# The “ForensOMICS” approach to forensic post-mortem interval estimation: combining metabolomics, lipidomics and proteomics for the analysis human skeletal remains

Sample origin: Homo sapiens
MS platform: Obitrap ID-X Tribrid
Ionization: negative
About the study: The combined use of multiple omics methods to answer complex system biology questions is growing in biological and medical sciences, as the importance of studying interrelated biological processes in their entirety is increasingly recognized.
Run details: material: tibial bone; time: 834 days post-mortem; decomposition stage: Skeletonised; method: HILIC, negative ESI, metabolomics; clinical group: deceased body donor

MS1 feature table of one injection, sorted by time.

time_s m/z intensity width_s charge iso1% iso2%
440 875.606 5.1e4 6 - - -
440 702.505 3.5e4 5 1 44 -
440 589.446 3.0e4 7 - - -
440 531.881 2.6e4 7 - - -
440 641.454 4.5e4 6 - - -
440 637.322 2.8e4 6 - - -
441 643.525 2.4e4 7 - - -
441 626.534 8.4e4 6 1 38 -
441 934.643 5.5e4 5 - - -
441 588.835 3.5e4 6 - - -
441 858.719 3.4e4 5 1 59 -
441 409.289 2.6e4 23 - - -
441 467.303 2.4e4 33 - - -
442 803.622 6.4e4 5 1 59 -
442 526.866 2.8e4 13 - - -
442 902.745 1.2e5 5 1 51 20
442 594.508 5.6e4 7 1 32 -
442 1175.820 2.6e4 5 - - -
443 563.429 6.8e4 6 1 32 -
443 837.582 4.7e4 5 1 51 -
443 584.479 2.6e4 8 - - -
444 778.557 5.4e4 5 1 40 -
444 491.400 2.9e4 8 - - -
444 589.427 7.4e4 5 1 45 -
444 510.348 3.2e4 28 - - -
445 726.384 9.1e4 69 - - -
445 531.371 6.3e4 83 - - -
445 375.256 3.1e4 25 - - -
445 521.492 6.8e4 8 - - -
445 798.424 4.6e4 23 - - -
445 614.534 4.1e4 6 - - -
445 821.536 3.5e4 5 - - -
445 789.473 3.0e4 34 - - -
446 936.659 7.3e4 6 1 79 -
446 715.569 4.8e4 6 - - -
446 822.611 3.2e4 8 - - -
446 770.539 5.9e4 5 1 60 -
446 979.555 5.6e4 5 1 53 -
446 1047.543 3.4e4 6 - - -
446 1041.524 3.0e4 6 - - -
446 604.505 2.8e4 6 - - -
447 911.568 1.1e5 6 1 47 -
447 766.573 3.6e4 8 - - -
447 973.538 3.6e4 5 - - -
447 833.555 3.5e4 7 - - -
447 901.539 2.7e4 4 - - -
448 905.552 4.8e4 6 1 61 -
448 864.639 4.7e4 6 - - -
448 522.495 2.9e4 10 - - -
448 781.568 2.6e4 5 - - -
449 595.447 9.5e4 6 1 49 -
449 961.626 9.0e4 5 1 66 30
449 898.575 8.6e4 7 1 47 -
449 915.636 5.8e4 5 1 73 -
449 706.535 2.8e4 4 - - -
449 377.294 2.6e4 9 - - -
449 377.299 3.9e4 246 - - -
449 865.643 3.0e4 5 - - -
449 685.340 2.9e4 6 - - -
449 886.660 2.8e4 4 1 51 -
449 700.411 2.5e4 22 - - -
449 688.423 2.5e4 20 - - -
450 966.562 4.1e4 5 - - -
450 737.545 2.4e4 5 - - -
451 587.429 6.7e4 6 1 41 -
451 720.504 6.2e4 5 1 53 -
451 536.392 5.6e4 4 1 35 -
451 889.621 3.7e4 6 - - -
451 756.350 2.7e4 4 - - -
451 1034.550 2.7e4 4 - - -
451 518.300 2.6e4 28 - - -
451 597.446 3.2e4 7 - - -
452 837.582 1.2e5 6 1 53 -
452 673.560 2.9e4 4 - - -
452 905.569 2.4e4 3 - - -
453 935.611 6.4e4 5 1 70 -
453 690.505 4.9e4 6 - - -
453 377.243 3.6e4 255 - - -
453 709.560 3.6e4 4 - - -
453 874.610 3.2e4 23 - - -
453 730.573 2.6e4 5 - - -
453 827.626 5.6e4 5 1 43 -
453 411.268 3.5e4 30 - - -
453 547.507 2.8e4 14 - - -
455 811.452 5.3e4 6 - - -
455 869.595 3.3e4 5 - - -
455 444.889 2.7e4 13 - - -
455 776.957 1.1e5 5 2 81 -
456 735.575 3.8e4 5 - - -
456 770.795 2.8e4 15 - - -
456 742.537 1.2e5 6 1 60 -
456 1089.238 1.1e5 5 1 103 -
456 1116.257 1.0e5 5 1 102 103
456 722.406 4.9e4 39 - - -
456 884.735 4.3e4 5 1 56 -
456 810.951 3.9e4 8 - - -
456 886.460 3.9e4 11 - - -
456 589.444 3.6e4 7 1 36 -
456 678.361 3.2e4 21 - - -
456 1167.254 2.9e4 5 1 107 109
457 560.347 1.0e5 35 - - -
457 650.367 5.9e4 83 - - -
457 853.640 4.4e4 8 1 62 -
457 797.398 3.6e4 38 - - -
458 716.521 1.1e5 5 1 39 -
458 840.469 3.4e4 10 - - -
458 361.124 3.2e4 6 - - -
459 509.350 1.1e5 152 - - -
459 761.590 4.0e4 8 1 63 -
459 608.319 3.3e4 24 - - -
459 488.890 2.8e4 41 - - -
459 520.391 2.5e4 5 - - -
459 497.297 1.3e5 5 1 40 -
459 795.592 7.6e4 23 - - -
459 705.578 4.7e4 5 - - -
459 781.565 2.9e4 7 - - -
459 532.864 2.6e4 13 - - -
460 824.540 3.6e4 7 - - -
460 624.864 2.7e4 24 - - -
460 512.876 2.5e4 25 - - -
460 556.877 3.0e4 9 - - -
460 550.859 2.8e4 20 - - -
461 738.551 1.2e5 4 - - -
461 580.492 7.5e4 6 1 39 -
461 590.489 6.1e4 5 - - -
461 704.810 2.4e4 15 - - -
462 621.471 4.5e4 6 - - -
462 723.532 4.0e4 5 1 46 -
462 707.592 8.1e4 5 1 45 -
463 694.491 1.1e5 5 1 41 -
463 578.550 7.4e4 3 - - -
463 634.471 6.9e4 4 - - -
463 712.466 6.2e4 6 1 65 -
463 586.505 5.4e4 4 - - -
463 640.466 4.2e4 6 - - -
463 587.519 3.1e4 4 - - -
463 576.372 2.9e4 3 - - -
463 724.869 2.6e4 41 - - -
463 595.485 1.1e5 6 - - -
463 748.574 9.8e4 4 1 47 -
463 718.483 5.9e4 5 - - -
463 735.648 3.1e4 6 - - -
463 831.688 2.7e4 4 - - -
464 626.536 8.9e4 5 1 50 -
464 690.532 4.4e4 6 - - -
464 520.848 3.8e4 10 - - -
464 656.821 3.8e4 10 - - -
464 955.650 3.1e4 15 - - -
464 531.882 3.0e4 7 - - -
464 620.464 2.8e4 3 - - -
464 772.592 6.7e4 6 1 45 -
464 612.518 3.0e4 5 - - -
464 708.454 2.6e4 4 - - -
464 635.475 2.5e4 5 - - -
465 617.432 6.4e4 7 - - -
465 596.489 4.7e4 6 - - -
465 634.888 3.2e4 36 - - -
465 572.437 3.0e4 6 - - -
465 719.486 2.9e4 4 - - -
465 420.904 2.6e4 13 - - -
465 845.599 4.4e4 7 - - -
466 634.515 8.0e4 6 1 52 -
467 661.535 3.1e4 3 - - -
467 757.554 3.0e4 9 - - -
467 487.378 2.9e4 16 - - -
467 724.809 2.9e4 11 - - -
467 692.852 2.7e4 3 - - -
467 854.825 2.6e4 4 - - -
467 658.560 4.4e4 4 - - -
467 759.522 4.2e4 30 - - -
467 831.559 4.1e4 14 1 58 -
467 818.589 3.4e4 6 - - -
467 651.368 3.4e4 37 - - -
467 390.873 3.1e4 6 - - -
467 787.607 2.9e4 7 1 77 -
467 536.882 2.7e4 28 - - -
468 648.534 2.9e4 6 - - -
468 890.617 2.7e4 6 - - -
468 466.171 5.8e4 5 - - -
468 919.597 3.9e4 42 - - -
468 799.426 3.7e4 12 - - -
468 685.340 3.0e4 27 - - -
468 851.598 2.8e4 14 1 81 -
470 731.602 6.3e4 5 1 36 -
470 879.594 3.7e4 5 1 48 -
470 840.470 3.5e4 8 - - -
470 878.554 3.3e4 9 - - -
470 873.666 2.9e4 5 - - -
470 739.535 2.5e4 44 - - -
470 830.588 7.4e4 5 - - -
470 647.535 4.0e4 5 - - -
470 681.506 3.8e4 10 - - -
470 467.303 3.1e4 9 - - -
470 874.611 2.9e4 9 - - -
470 887.461 2.6e4 9 1 76 -
471 844.413 6.1e4 9 - - -
471 605.475 5.9e4 5 - - -
471 708.612 5.2e4 7 1 60 -
471 967.815 3.7e4 3 - - -
471 844.602 3.3e4 6 - - -
